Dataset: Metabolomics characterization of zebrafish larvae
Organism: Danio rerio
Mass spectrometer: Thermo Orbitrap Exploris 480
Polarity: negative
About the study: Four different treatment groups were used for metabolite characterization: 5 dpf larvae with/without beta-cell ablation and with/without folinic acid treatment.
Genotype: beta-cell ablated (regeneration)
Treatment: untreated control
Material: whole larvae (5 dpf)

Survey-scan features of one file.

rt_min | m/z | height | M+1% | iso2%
0.09 | 126.965 | 4.1e5 | - | -
0.09 | 120.032 | 1.6e5 | - | -
0.09 | 93.021 | 6.7e4 | - | -
0.28 | 93.021 | 7.3e4 | - | -
0.29 | 126.965 | 3.6e5 | - | -
0.42 | 126.965 | 3.8e5 | - | -
0.52 | 93.021 | 8.2e4 | - | -
0.69 | 126.965 | 5.0e5 | - | -
0.69 | 120.032 | 2.1e5 | - | -
0.69 | 93.021 | 1.0e5 | 7 | -
0.77 | 120.032 | 1.6e5 | - | -
0.91 | 120.032 | 1.6e5 | - | -
0.91 | 93.021 | 7.3e4 | - | -
1.01 | 126.965 | 4.6e5 | - | -
1.02 | 117.020 | 2.5e5 | - | -
1.02 | 120.032 | 2.0e5 | - | -
1.02 | 121.033 | 1.5e5 | - | -
1.02 | 121.029 | 7.8e4 | - | -
1.02 | 97.041 | 7.4e4 | - | -
1.07 | 120.032 | 1.5e5 | - | -
1.08 | 121.033 | 2.0e5 | - | -
1.08 | 227.072 | 7.7e4 | - | -
1.08 | 117.019 | 6.7e4 | - | -
1.09 | 101.061 | 8.9e4 | - | -
1.09 | 253.217 | 7.8e4 | - | -
1.09 | 161.045 | 6.9e4 | - | -
1.09 | 272.883 | 6.8e4 | - | -
1.09 | 279.233 | 6.4e4 | - | -
1.09 | 375.294 | 6.0e4 | - | -
1.09 | 643.089 | 5.8e4 | 37 | -
1.09 | 199.170 | 5.8e4 | - | -
1.10 | 281.249 | 5.3e5 | 22 | -
1.10 | 240.871 | 3.1e5 | - | -
1.10 | 265.075 | 2.8e5 | - | -
1.10 | 234.872 | 1.6e5 | - | -
1.10 | 284.268 | 1.5e5 | - | -
1.10 | 227.202 | 1.4e5 | 15 | -
1.10 | 159.939 | 1.2e5 | - | -
1.10 | 105.019 | 9.3e4 | - | -
1.10 | 153.869 | 7.1e4 | - | -
